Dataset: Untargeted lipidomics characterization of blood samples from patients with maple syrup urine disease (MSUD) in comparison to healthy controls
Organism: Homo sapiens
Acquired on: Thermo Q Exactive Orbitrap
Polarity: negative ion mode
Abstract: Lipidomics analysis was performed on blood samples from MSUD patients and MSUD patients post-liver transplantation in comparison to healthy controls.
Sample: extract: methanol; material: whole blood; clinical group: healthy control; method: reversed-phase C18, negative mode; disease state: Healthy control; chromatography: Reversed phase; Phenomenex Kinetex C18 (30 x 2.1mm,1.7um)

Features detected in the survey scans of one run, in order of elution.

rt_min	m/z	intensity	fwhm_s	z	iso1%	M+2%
1.13	187.009	1.9e4	84	-	-	-
1.13	214.108	7.3e3	8	-	-	-
1.13	200.858	6.8e3	5	-	-	-
1.13	186.157	6.5e3	2	-	-	-
1.13	469.029	1.1e4	3	-	-	-
1.13	201.021	7.2e3	3	-	-	-
1.13	221.104	6.8e3	11	-	-	-
1.14	139.075	6.6e3	5	-	-	-
1.14	468.272	6.6e3	4	-	-	-
1.15	203.022	1.2e5	136	-	-	-
1.15	411.239	1.4e4	26	-	-	-
1.15	255.124	8.5e3	7	-	-	-
1.15	205.123	8.5e3	16	-	-	-
1.15	305.212	8.0e3	2	-	-	-
1.15	159.014	7.8e3	4	-	-	-
1.15	221.154	7.3e3	11	-	-	-
1.15	240.968	6.5e3	4	-	-	-
1.15	392.977	1.7e4	3	-	-	-
1.15	201.061	1.1e4	7	-	-	-
1.16	476.979	8.4e3	3	-	-	-
1.17	255.247	1.2e4	8	-	-	-
1.17	316.258	9.6e3	13	-	-	-
1.18	337.239	7.7e4	9	1	26	-
1.19	265.181	2.7e4	7	-	-	-
1.19	533.272	2.5e4	11	-	-	-
1.19	510.284	1.3e4	20	-	-	-
1.19	634.337	1.2e4	11	-	-	-
1.19	447.134	1.1e4	23	-	-	-
1.19	237.916	7.4e3	5	-	-	-
1.19	441.250	1.1e5	16	1	26	-
1.19	449.255	5.4e4	4	1	34	-
1.20	538.279	5.1e4	6	1	27	-
1.21	532.268	8.3e4	15	-	-	-
1.21	462.964	2.4e4	3	-	-	-
1.21	418.974	2.1e4	3	-	-	-
1.21	143.990	1.4e4	44	-	-	-
1.21	498.344	1.3e4	6	-	-	-
1.21	161.935	1.0e4	13	-	-	-
1.21	427.234	8.3e3	8	-	-	-
1.22	485.276	1.3e4	12	-	-	-
